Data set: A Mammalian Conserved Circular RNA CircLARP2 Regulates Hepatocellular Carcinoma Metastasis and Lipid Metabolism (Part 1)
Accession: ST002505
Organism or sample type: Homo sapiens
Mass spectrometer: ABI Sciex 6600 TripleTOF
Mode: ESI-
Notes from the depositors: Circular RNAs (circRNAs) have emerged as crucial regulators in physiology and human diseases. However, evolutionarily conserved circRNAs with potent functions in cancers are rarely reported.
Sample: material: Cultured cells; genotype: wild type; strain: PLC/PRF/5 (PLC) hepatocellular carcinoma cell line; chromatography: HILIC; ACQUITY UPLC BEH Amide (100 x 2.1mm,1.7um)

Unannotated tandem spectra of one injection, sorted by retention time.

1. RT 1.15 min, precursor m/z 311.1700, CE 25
311.1696 : 1000 / 267.0314 : 16 / 242.9443 : 27 / 241.0491 : 9 / 223.0395 : 16 /
215.7902 : 14 / 174.9559 : 832 / 158.9773 : 25 / 149.0960 : 9 / 146.9607 : 72 /
136.9091 : 13

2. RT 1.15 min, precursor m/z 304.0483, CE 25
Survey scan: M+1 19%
304.0457 : 1000 / 268.0268 : 559 / 252.0500 : 180 / 251.9898 : 164 / 215.0687 : 326 /
193.1437 : 181 / 174.9561 : 478 / 164.9561 : 160 / 108.9417 : 927 / 79.9385 : 427

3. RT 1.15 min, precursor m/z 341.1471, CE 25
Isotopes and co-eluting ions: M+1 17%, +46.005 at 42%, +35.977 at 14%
341.1475 : 587 / 299.0999 : 271 / 281.0892 : 1000 / 272.9027 : 16 / 257.0519 : 98 /
239.0419 : 921 / 215.1513 : 36 / 201.0625 : 15 / 196.9946 : 117 / 146.9821 : 23 /
104.9532 : 20

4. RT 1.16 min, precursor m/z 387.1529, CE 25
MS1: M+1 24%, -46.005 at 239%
341.1471 : 1000 / 299.1010 : 144 / 281.0893 : 512 / 239.0424 : 186 / 234.9153 : 86 /
182.8984 : 205 / 180.0001 : 95 / 174.9573 : 162 / 166.9249 : 243 / 138.9070 : 126 /
136.8933 : 109 / 133.8971 : 85

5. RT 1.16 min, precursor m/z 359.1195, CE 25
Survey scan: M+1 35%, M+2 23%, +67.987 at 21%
359.1188 : 748 / 323.1440 : 231 / 301.1595 : 529 / 267.1720 : 1000 / 243.7319 : 136 /
223.1811 : 248 / 222.8865 : 182 / 164.9268 : 398 / 154.8985 : 333

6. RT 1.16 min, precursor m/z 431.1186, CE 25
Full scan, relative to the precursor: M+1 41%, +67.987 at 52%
431.1143 : 426 / 385.1146 : 693 / 339.1240 : 1000 / 294.8883 : 446 / 278.9161 : 305 /
255.8410 : 211 / 180.7915 : 217 / 174.9561 : 266 / 164.9273 : 345 / 158.9776 : 266 /
89.0235 : 227 / 81.8672 : 226

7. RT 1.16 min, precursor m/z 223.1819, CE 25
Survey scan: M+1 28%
223.1822 : 1000 / 194.9047 : 85 / 180.9584 : 83 / 166.1591 : 86 / 155.0662 : 70 /
154.8979 : 317 / 123.9696 : 58

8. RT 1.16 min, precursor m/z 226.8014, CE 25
226.8017 : 1000 / 216.6674 : 33 / 214.0836 : 22 / 207.8075 : 21 / 181.0719 : 111 /
180.9115 : 118 / 165.0947 : 21 / 164.9268 : 70 / 158.9781 : 680 / 158.8924 : 35 /
130.9828 : 133 / 115.9198 : 95 / 112.9849 : 71 / 86.1571 : 23

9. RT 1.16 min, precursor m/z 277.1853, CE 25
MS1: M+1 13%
277.1853 : 1000 / 208.9536 : 168 / 174.9563 : 54 / 164.9276 : 34 / 140.9251 : 37 /
87.8796 : 32 / 85.9131 : 25

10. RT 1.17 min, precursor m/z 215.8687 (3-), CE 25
250.0387 : 69 / 168.2406 : 67 / 157.8627 : 1000 / 148.0434 : 251 / 146.0181 : 64 /
130.0605 : 69 / 127.8694 : 92 / 125.8725 : 858 / 107.8404 : 79

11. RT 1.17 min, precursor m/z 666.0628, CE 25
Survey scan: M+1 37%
666.0626 : 1000 / 615.6912 : 30 / 224.0949 : 29 / 170.0927 : 32 / 75.0860 : 31

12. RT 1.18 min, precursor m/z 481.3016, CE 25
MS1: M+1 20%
481.3013 : 1000 / 186.0594 : 70 / 152.9961 : 98 / 96.9595 : 90

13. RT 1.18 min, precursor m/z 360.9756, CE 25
293.1777 : 443 / 267.1722 : 134 / 250.7656 : 106 / 236.1056 : 596 / 224.9379 : 140 /
221.1549 : 371 / 166.9238 : 140 / 164.9277 : 214 / 157.0113 : 1000 / 156.8953 : 181 /
89.0238 : 215 / 78.0226 : 115

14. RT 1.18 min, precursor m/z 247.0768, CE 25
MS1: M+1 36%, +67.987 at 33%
247.0770 : 1000 / 184.2322 : 38 / 178.9482 : 174 / 178.8971 : 57 / 150.9535 : 48 /
104.9533 : 48 / 94.9242 : 51

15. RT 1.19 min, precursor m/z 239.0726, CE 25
239.0704 : 576 / 223.0287 : 147 / 221.0610 : 94 / 196.9946 : 101 / 195.1392 : 788 /
170.8820 : 47 / 167.1443 : 31 / 154.9471 : 52 / 154.0633 : 218 / 145.0289 : 131 /
126.9043 : 41 / 112.9850 : 123 / 102.9560 : 1000 / 101.0605 : 38 / 96.1040 : 26 /
93.0338 : 134

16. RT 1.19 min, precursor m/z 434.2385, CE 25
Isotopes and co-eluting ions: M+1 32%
434.2388 : 1000 / 312.1861 : 27 / 215.9056 : 54 / 174.9552 : 46 / 141.9081 : 27 /
77.9108 : 25

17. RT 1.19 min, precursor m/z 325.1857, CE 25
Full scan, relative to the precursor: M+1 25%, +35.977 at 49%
325.1852 : 1000 / 270.1268 : 41 / 214.1709 : 77 / 214.1496 : 66 / 189.0086 : 60 /
188.9494 : 83 / 174.9558 : 43 / 163.9854 : 36 / 144.9586 : 83 / 112.9850 : 52 /
104.9533 : 140

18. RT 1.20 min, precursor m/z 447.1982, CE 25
447.2011 : 194 / 311.1723 : 90 / 310.8698 : 58 / 306.8790 : 60 / 242.9451 : 254 /
176.8610 : 62 / 174.9560 : 1000

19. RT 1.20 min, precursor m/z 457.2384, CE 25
304.9154 : 368 / 174.9559 : 1000 / 151.9138 : 144 / 93.9786 : 174

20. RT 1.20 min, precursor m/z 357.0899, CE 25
357.0920 : 291 / 331.1098 : 1000 / 323.8744 : 291 / 313.1003 : 625 / 288.9370 : 342 /
216.8488 : 332 / 214.7830 : 444 / 214.7626 : 338 / 174.9554 : 942 / 119.1389 : 255

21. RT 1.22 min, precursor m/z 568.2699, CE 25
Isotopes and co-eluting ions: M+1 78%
481.2385 : 189 / 301.7999 : 123 / 174.9558 : 118 / 152.9953 : 1000

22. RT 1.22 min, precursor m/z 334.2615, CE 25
330.7115 : 325 / 203.9824 : 717 / 174.9561 : 497 / 129.9751 : 786 / 112.9848 : 1000

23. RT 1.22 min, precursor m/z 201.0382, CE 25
201.0379 : 103 / 159.0869 : 80 / 132.9791 : 130 / 128.9006 : 138 / 116.9857 : 73 /
112.9395 : 383 / 89.0235 : 1000

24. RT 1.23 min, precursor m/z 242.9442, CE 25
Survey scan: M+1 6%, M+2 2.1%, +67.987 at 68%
174.9559 : 1000 / 148.9565 : 11 / 146.9608 : 283

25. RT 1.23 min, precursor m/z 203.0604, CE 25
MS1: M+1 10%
203.0598 : 200 / 184.8773 : 27 / 161.0129 : 1000 / 159.8164 : 21 / 159.0926 : 23 /
158.9974 : 53 / 156.9990 : 186 / 118.9655 : 92 / 116.0502 : 58 / 114.9377 : 81

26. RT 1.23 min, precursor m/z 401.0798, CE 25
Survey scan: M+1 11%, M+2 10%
359.0661 : 123 / 357.0913 : 485 / 331.1098 : 650 / 317.0192 : 104 / 313.1004 : 286 /
248.9059 : 160 / 180.9729 : 131 / 112.9849 : 1000 / 94.0514 : 95

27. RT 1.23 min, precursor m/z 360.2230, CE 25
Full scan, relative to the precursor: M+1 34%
360.2227 : 1000 / 310.0180 : 32 / 215.8448 : 84 / 179.0560 : 31 / 170.1063 : 30 /
164.9265 : 40 / 157.0116 : 72 / 125.9102 : 34 / 95.0949 : 30

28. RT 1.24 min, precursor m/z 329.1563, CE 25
329.1558 : 1000 / 285.0398 : 134 / 241.0514 : 221 / 197.0606 : 329 / 192.9286 : 33 /
174.9560 : 175 / 146.9226 : 125 / 90.9324 : 68

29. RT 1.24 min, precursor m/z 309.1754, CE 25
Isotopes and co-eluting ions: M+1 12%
309.1754 : 1000 / 216.9329 : 32 / 178.9491 : 77 / 174.9557 : 105 / 172.9416 : 43 /
157.0114 : 67 / 112.9851 : 64 / 104.9529 : 250 / 102.9559 : 34 / 89.0237 : 34

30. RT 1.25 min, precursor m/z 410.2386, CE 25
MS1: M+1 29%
410.2381 : 1000 / 250.0700 : 39 / 146.9404 : 39 / 86.1024 : 32

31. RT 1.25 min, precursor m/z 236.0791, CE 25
236.0789 : 511 / 215.2392 : 108 / 207.9786 : 96 / 190.9283 : 254 / 188.1111 : 85 /
168.0278 : 257 / 146.9384 : 361 / 132.0485 : 179 / 126.9043 : 77 / 123.9462 : 240 /
106.9430 : 110 / 105.9357 : 99 / 104.8962 : 77 / 103.9194 : 1000 / 102.9482 : 111 /
87.9246 : 279 / 83.8680 : 65 / 79.9386 : 147

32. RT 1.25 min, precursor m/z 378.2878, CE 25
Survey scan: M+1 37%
332.0691 : 36 / 264.0197 : 46 / 242.9435 : 142 / 213.8619 : 67 / 213.8381 : 54 /
174.9558 : 1000 / 84.0715 : 35 / 79.9918 : 32

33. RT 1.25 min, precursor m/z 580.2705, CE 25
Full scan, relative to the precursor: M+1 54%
327.2345 : 730 / 283.2440 : 393 / 214.1190 : 1000 / 87.9617 : 296

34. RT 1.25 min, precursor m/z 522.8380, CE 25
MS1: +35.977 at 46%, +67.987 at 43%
220.5519 : 498 / 174.9554 : 1000 / 145.0378 : 484 / 109.9883 : 437 / 100.7463 : 494 /
92.2150 : 522

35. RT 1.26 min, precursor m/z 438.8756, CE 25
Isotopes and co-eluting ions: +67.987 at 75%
269.6078 : 651 / 218.9824 : 1000 / 217.9440 : 605 / 174.9562 : 861

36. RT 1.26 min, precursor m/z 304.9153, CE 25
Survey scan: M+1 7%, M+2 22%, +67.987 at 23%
304.9154 : 32 / 301.9454 : 10 / 213.8315 : 23 / 174.9559 : 1000 / 158.9780 : 11 /
146.9607 : 183

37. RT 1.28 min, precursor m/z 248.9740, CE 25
248.9740 : 1000 / 230.2196 : 8 / 220.9112 : 9 / 215.8360 : 7 / 214.8295 : 17 /
181.0680 : 7 / 180.9736 : 16 / 180.9096 : 75 / 164.9269 : 13 / 154.9740 : 8 /
136.9094 : 22 / 126.0204 : 8 / 112.9849 : 625

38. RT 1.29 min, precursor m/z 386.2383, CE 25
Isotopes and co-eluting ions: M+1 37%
386.2385 : 1000 / 376.3888 : 33 / 235.9425 : 34 / 188.9731 : 37 / 182.8981 : 50 /
177.9440 : 38 / 174.9554 : 39 / 164.9250 : 42 / 112.9852 : 47

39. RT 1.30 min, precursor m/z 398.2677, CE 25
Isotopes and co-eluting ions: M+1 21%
283.2396 : 1000 / 215.8043 : 305 / 195.0672 : 184 / 181.0891 : 148 / 177.1600 : 136 /
170.8384 : 174 / 131.0461 : 298 / 114.0191 : 656 / 96.0083 : 664

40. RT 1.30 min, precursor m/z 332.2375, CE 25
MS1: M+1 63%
264.0178 : 153 / 174.9562 : 190 / 126.2411 : 105 / 112.9848 : 1000 / 97.2469 : 99 /
96.3854 : 120 / 88.4823 : 99

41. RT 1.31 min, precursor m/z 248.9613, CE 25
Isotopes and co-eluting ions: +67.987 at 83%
194.1200 : 11 / 180.9737 : 25 / 180.9231 : 51 / 180.9119 : 99 / 164.9270 : 19 /
154.9741 : 16 / 136.9091 : 20 / 126.9044 : 12 / 124.1113 : 13 / 123.9570 : 15 /
112.9849 : 1000 / 103.8617 : 11

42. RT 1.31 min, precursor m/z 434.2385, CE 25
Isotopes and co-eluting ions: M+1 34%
434.2380 : 1000 / 215.2528 : 193 / 215.2298 : 101 / 174.9558 : 266 / 126.8460 : 86 /
98.0964 : 72

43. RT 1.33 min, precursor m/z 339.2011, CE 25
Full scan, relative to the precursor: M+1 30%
339.2008 : 1000 / 310.9163 : 73 / 214.9576 : 118 / 199.8131 : 51 / 162.0544 : 49 /
146.9386 : 68

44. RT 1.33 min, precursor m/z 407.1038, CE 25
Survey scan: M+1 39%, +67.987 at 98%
259.0869 : 1000 / 229.6159 : 89 / 120.5500 : 70 / 87.7790 : 77

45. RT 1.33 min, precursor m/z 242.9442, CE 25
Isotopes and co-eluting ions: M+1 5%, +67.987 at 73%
174.9559 : 1000 / 148.9565 : 13 / 146.9608 : 268

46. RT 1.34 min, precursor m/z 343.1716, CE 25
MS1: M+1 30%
343.1715 : 1000 / 274.9038 : 77 / 214.0616 : 101 / 214.0397 : 81 / 211.1138 : 143 /
206.9741 : 54 / 206.9159 : 137 / 146.9385 : 108 / 138.9280 : 102 / 119.0495 : 51 /
93.9582 : 56

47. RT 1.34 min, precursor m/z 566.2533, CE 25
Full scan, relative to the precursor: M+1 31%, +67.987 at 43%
498.2663 : 557 / 408.2404 : 268 / 301.2180 : 1000 / 294.8872 : 348 / 288.0729 : 298 /
213.9369 : 731 / 169.8138 : 221 / 138.8360 : 243 / 130.9340 : 233

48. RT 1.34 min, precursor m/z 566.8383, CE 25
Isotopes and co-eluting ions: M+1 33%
555.0756 : 342 / 537.2374 : 359 / 424.3289 : 335 / 304.9156 : 795 / 294.8872 : 1000 /
278.9147 : 505 / 266.2991 : 315 / 240.0289 : 337 / 220.2096 : 319 / 214.7480 : 951 /
113.8658 : 308 / 80.8723 : 289

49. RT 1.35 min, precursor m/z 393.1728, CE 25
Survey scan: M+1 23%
325.1858 : 1000 / 243.1964 : 79 / 188.9503 : 96 / 174.9563 : 85 / 160.0928 : 72 /
138.1155 : 67

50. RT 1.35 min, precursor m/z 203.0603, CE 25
203.0600 : 216 / 201.0454 : 22 / 190.1435 : 15 / 184.8779 : 17 / 175.0660 : 24 /
161.0129 : 1000 / 158.9975 : 50 / 156.9993 : 149 / 150.8243 : 21 / 146.9608 : 21 /
129.0034 : 22 / 118.9657 : 88 / 116.9281 : 25 / 116.0496 : 19 / 115.9198 : 28 /
115.0051 : 17 / 114.9383 : 86

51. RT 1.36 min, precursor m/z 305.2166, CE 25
305.2166 : 191 / 276.9186 : 11 / 174.9559 : 1000 / 146.9607 : 169

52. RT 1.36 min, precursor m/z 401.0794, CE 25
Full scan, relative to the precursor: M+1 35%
357.0889 : 706 / 331.1102 : 1000 / 313.0995 : 448 / 301.9056 : 253 / 248.9072 : 244 /
180.9737 : 160 / 174.9563 : 144 / 112.9849 : 964

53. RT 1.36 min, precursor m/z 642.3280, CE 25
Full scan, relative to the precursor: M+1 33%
315.0563 : 589 / 215.9535 : 1000 / 174.9566 : 953 / 149.0262 : 562

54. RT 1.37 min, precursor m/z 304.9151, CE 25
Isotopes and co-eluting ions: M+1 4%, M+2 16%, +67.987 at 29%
304.9158 : 36 / 276.9201 : 12 / 174.9559 : 1000 / 146.9608 : 172

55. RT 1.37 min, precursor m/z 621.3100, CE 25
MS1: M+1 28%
621.3047 : 1000 / 420.0497 : 76 / 416.6660 : 68 / 378.2379 : 74 / 315.0504 : 155 /
305.2498 : 645 / 241.0132 : 222 / 214.1660 : 219 / 184.1028 : 81 / 152.9959 : 625 /
87.1161 : 63

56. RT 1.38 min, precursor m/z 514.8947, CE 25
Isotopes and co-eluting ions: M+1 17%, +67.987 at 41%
381.0554 : 62 / 310.8691 : 72 / 242.9437 : 582 / 216.2208 : 125 / 174.9557 : 1000 /
164.9273 : 86 / 123.1514 : 68 / 112.9854 : 68

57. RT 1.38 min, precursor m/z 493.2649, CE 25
493.2636 : 1000 / 465.2469 : 77 / 366.1521 : 68 / 298.0825 : 72 / 288.9384 : 173 /
198.9519 : 68 / 174.9553 : 110 / 168.7943 : 63 / 96.9597 : 85

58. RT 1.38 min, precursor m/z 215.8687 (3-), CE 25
228.0909 : 61 / 165.2726 : 67 / 164.2467 : 65 / 157.8627 : 1000 / 125.8727 : 894 /
103.9719 : 66 / 98.4535 : 73

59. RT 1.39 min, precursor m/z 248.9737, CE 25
248.9740 : 1000 / 221.1742 : 28 / 214.0501 : 18 / 214.0265 : 16 / 198.9220 : 9 /
180.9733 : 18 / 180.9238 : 42 / 180.9122 : 82 / 164.9262 : 12 / 154.9738 : 14 /
136.9319 : 10 / 136.9093 : 27 / 112.9849 : 635

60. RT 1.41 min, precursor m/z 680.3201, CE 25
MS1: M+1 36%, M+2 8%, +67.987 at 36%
333.9420 : 38 / 291.7123 : 38 / 217.2710 : 74 / 112.9849 : 1000

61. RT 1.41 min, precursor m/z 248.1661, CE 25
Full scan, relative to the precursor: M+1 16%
248.1664 : 1000 / 220.1710 : 994 / 213.8362 : 47 / 213.8124 : 50 / 202.0494 : 40 /
202.0037 : 166 / 180.9112 : 78 / 180.0667 : 199 / 158.0496 : 30 / 146.9606 : 68 /
112.9849 : 614

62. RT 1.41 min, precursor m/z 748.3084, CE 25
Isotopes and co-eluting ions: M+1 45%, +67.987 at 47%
215.5709 : 94 / 137.5882 : 76 / 112.9848 : 1000 / 75.6373 : 64

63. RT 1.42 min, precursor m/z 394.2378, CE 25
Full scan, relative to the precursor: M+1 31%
394.2366 : 1000 / 326.1893 : 154 / 196.0380 : 287 / 190.9285 : 336 / 174.9561 : 606 /
146.9379 : 222 / 107.0769 : 89

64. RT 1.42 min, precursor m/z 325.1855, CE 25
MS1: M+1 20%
325.1854 : 1000 / 277.2151 : 8 / 215.8746 : 13 / 189.0085 : 20 / 188.9491 : 11 /
174.9562 : 16 / 104.9529 : 10 / 80.9988 : 7

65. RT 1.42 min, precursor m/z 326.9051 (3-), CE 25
833.1501 : 85 / 816.8879 : 75 / 301.9011 : 132 / 283.2444 : 252 / 213.7892 : 306 /
199.6705 : 81 / 190.9282 : 752 / 174.9558 : 1000 / 151.3094 : 73 / 146.9380 : 892 /
125.8852 : 64 / 102.9476 : 98 / 80.8965 : 70 / 79.3157 : 83

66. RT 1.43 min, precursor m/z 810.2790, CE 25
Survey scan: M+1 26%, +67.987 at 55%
512.4537 : 149 / 392.0996 : 170 / 174.9556 : 1000 / 169.9071 : 146 / 112.9849 : 371

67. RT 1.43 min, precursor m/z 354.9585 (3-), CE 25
301.3119 : 87 / 218.9823 : 1000 / 204.7849 : 83 / 192.2812 : 93 / 178.9500 : 79 /
148.4206 : 84 / 86.2506 : 84

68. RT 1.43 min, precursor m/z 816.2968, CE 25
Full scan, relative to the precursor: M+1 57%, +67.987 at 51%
589.6810 : 161 / 213.9905 : 182 / 213.9684 : 427 / 112.9850 : 1000

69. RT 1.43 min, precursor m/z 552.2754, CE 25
327.2343 : 1000 / 301.9443 : 19 / 283.2441 : 561 / 249.1865 : 24 / 242.0799 : 87 /
242.0445 : 72 / 229.1965 : 86 / 224.0696 : 289 / 213.7732 : 30 / 196.0388 : 33 /
191.1815 : 17 / 177.1650 : 21 / 168.0434 : 29 / 152.9958 : 14 / 140.0110 : 71 /
135.1176 : 12 / 121.1017 : 16 / 78.9581 : 51

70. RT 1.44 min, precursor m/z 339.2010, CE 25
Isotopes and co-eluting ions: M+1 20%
339.2012 : 1000 / 269.1711 : 9 / 215.9739 : 19 / 144.8544 : 9 / 95.1064 : 9

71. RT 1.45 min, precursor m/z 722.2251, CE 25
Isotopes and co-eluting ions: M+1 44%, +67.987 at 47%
696.6630 : 165 / 630.6151 : 159 / 608.2313 : 1000 / 457.1947 : 246 / 325.9989 : 241 /
304.9133 : 186 / 302.7024 : 169 / 298.0027 : 333 / 213.7771 : 516 / 197.1277 : 129 /
196.0387 : 140 / 174.9554 : 138 / 163.0235 : 155 / 141.9937 : 140 / 96.9026 : 181

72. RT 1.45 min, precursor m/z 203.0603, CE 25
203.0600 : 230 / 184.9492 : 29 / 175.0642 : 35 / 161.0129 : 1000 / 160.8930 : 23 /
158.9974 : 53 / 156.9992 : 129 / 156.9547 : 25 / 146.9615 : 22 / 118.9657 : 118 /
114.9380 : 104 / 99.9249 : 24 / 97.8583 : 22

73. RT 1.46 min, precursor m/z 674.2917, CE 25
609.2301 : 59 / 600.1981 : 56 / 387.8082 : 69 / 384.6711 : 59 / 180.9726 : 108 /
126.9040 : 61 / 112.9849 : 1000

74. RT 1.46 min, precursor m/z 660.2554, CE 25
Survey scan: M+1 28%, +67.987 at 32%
592.2630 : 151 / 524.2797 : 1000 / 327.2349 : 687 / 301.9475 : 132 / 283.2444 : 243 /
196.0377 : 187 / 95.9358 : 72
